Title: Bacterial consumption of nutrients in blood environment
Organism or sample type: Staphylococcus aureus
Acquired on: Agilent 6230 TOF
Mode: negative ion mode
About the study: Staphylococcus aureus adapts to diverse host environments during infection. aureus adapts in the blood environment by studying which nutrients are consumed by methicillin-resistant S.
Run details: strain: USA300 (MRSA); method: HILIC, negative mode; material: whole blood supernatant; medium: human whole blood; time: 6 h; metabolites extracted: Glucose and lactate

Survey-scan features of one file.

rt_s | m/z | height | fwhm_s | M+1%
601 | 302.001 | 7.4e3 | 15 | -
602 | 298.151 | 1.7e4 | 56 | -
602 | 262.908 | 7.1e3 | 44 | -
602 | 177.066 | 6.4e3 | 5 | -
603 | 266.933 | 1.2e4 | 16 | -
603 | 251.098 | 8.4e3 | 19 | -
603 | 217.014 | 6.6e3 | 10 | -
604 | 152.998 | 6.3e3 | 7 | -
605 | 262.089 | 2.9e4 | 38 | -
605 | 449.268 | 6.4e3 | 99 | -
605 | 365.103 | 6.2e3 | 8 | -
605 | 78.964 | 6.1e3 | 59 | -
606 | 1038.004 | 8.3e3 | 49 | -
607 | 223.043 | 1.2e4 | 6 | -
607 | 650.515 | 9.9e3 | 74 | -
607 | 66.000 | 8.7e3 | 62 | -
607 | 223.078 | 8.2e3 | 6 | -
608 | 339.226 | 2.7e4 | 101 | -
608 | 364.087 | 2.7e4 | 23 | -
608 | 90.129 | 1.1e4 | 4 | -
608 | 250.117 | 1.0e4 | 7 | -
608 | 226.051 | 1.0e4 | 39 | -
608 | 276.975 | 8.7e3 | 14 | -
608 | 211.084 | 8.6e3 | 38 | -
608 | 480.132 | 8.1e3 | 17 | -
608 | 248.043 | 6.0e3 | 10 | -
609 | 366.138 | 1.8e4 | 48 | 26
609 | 260.998 | 1.7e4 | 11 | -
609 | 1021.651 | 1.1e4 | 11 | -
609 | 412.946 | 1.0e4 | 12 | -
609 | 480.934 | 8.0e3 | 11 | -
609 | 242.023 | 7.1e3 | 8 | -
609 | 351.094 | 6.5e3 | 18 | -
609 | 428.922 | 6.4e3 | 12 | -
610 | 344.963 | 1.1e4 | 12 | -
610 | 328.984 | 9.7e3 | 11 | -
610 | 564.894 | 8.0e3 | 12 | -
611 | 296.977 | 8.9e3 | 92 | -
611 | 632.878 | 7.0e3 | 13 | -
611 | 396.971 | 6.2e3 | 10 | -
612 | 251.101 | 8.7e3 | 19 | -
612 | 496.907 | 8.1e3 | 12 | -
612 | 286.024 | 7.4e3 | 13 | -
612 | 159.064 | 6.9e3 | 20 | -
612 | 172.950 | 6.8e3 | 12 | -
612 | 790.765 | 6.2e3 | 28 | -
612 | 638.818 | 6.0e3 | 82 | -
613 | 136.989 | 1.8e4 | 58 | -
613 | 223.049 | 1.3e4 | 14 | -
613 | 242.021 | 7.9e3 | 34 | -
613 | 326.186 | 7.1e3 | 107 | -
614 | 248.038 | 7.5e3 | 24 | -
615 | 253.093 | 1.7e4 | 31 | -
615 | 144.922 | 1.7e4 | 72 | -
615 | 270.072 | 9.4e3 | 11 | -
615 | 554.861 | 6.0e3 | 26 | -
616 | 240.088 | 1.6e4 | 111 | 26
616 | 575.327 | 1.4e4 | 61 | -
616 | 207.087 | 1.2e4 | 33 | -
616 | 132.919 | 8.0e3 | 63 | -
618 | 177.063 | 8.1e3 | 54 | -
618 | 522.322 | 6.9e3 | 45 | -
619 | 270.078 | 9.0e3 | 12 | -
619 | 176.844 | 8.9e3 | 15 | -
619 | 747.490 | 7.6e3 | 182 | -
619 | 274.945 | 7.4e3 | 20 | -
619 | 300.068 | 6.5e3 | 9 | -
619 | 862.705 | 6.1e3 | 43 | -
620 | 160.955 | 6.1e3 | 40 | -
622 | 145.970 | 2.3e4 | 11 | -
622 | 495.302 | 1.8e4 | 52 | 41
622 | 1065.925 | 7.5e3 | 77 | -
622 | 712.756 | 6.9e3 | 99 | -
622 | 196.026 | 6.8e3 | 55 | -
622 | 174.957 | 6.7e3 | 29 | -
622 | 408.855 | 6.2e3 | 65 | -
622 | 735.451 | 6.1e3 | 36 | -
623 | 813.469 | 3.5e4 | 68 | -
623 | 649.512 | 2.2e4 | 78 | -
623 | 220.948 | 1.3e4 | 28 | -
623 | 105.960 | 8.2e3 | 142 | -
623 | 846.727 | 6.6e3 | 56 | -
623 | 629.380 | 6.1e3 | 67 | -
625 | 351.090 | 9.7e3 | 25 | -
625 | 815.476 | 7.0e3 | 62 | -
626 | 406.856 | 1.1e4 | 102 | -
626 | 211.082 | 8.9e3 | 24 | -
626 | 214.955 | 6.0e3 | 36 | -
627 | 223.071 | 1.2e4 | 7 | -
627 | 182.989 | 1.1e4 | 65 | -
627 | 338.867 | 1.0e4 | 87 | -
627 | 262.909 | 7.1e3 | 43 | -
627 | 794.720 | 6.7e3 | 39 | -
627 | 99.972 | 6.6e3 | 107 | -
627 | 780.740 | 6.5e3 | 61 | -
628 | 814.472 | 2.0e4 | 72 | -
628 | 331.002 | 6.4e3 | 37 | -
628 | 251.098 | 6.3e3 | 14 | -
629 | 297.149 | 1.5e4 | 57 | -
629 | 298.145 | 6.0e3 | 8 | -
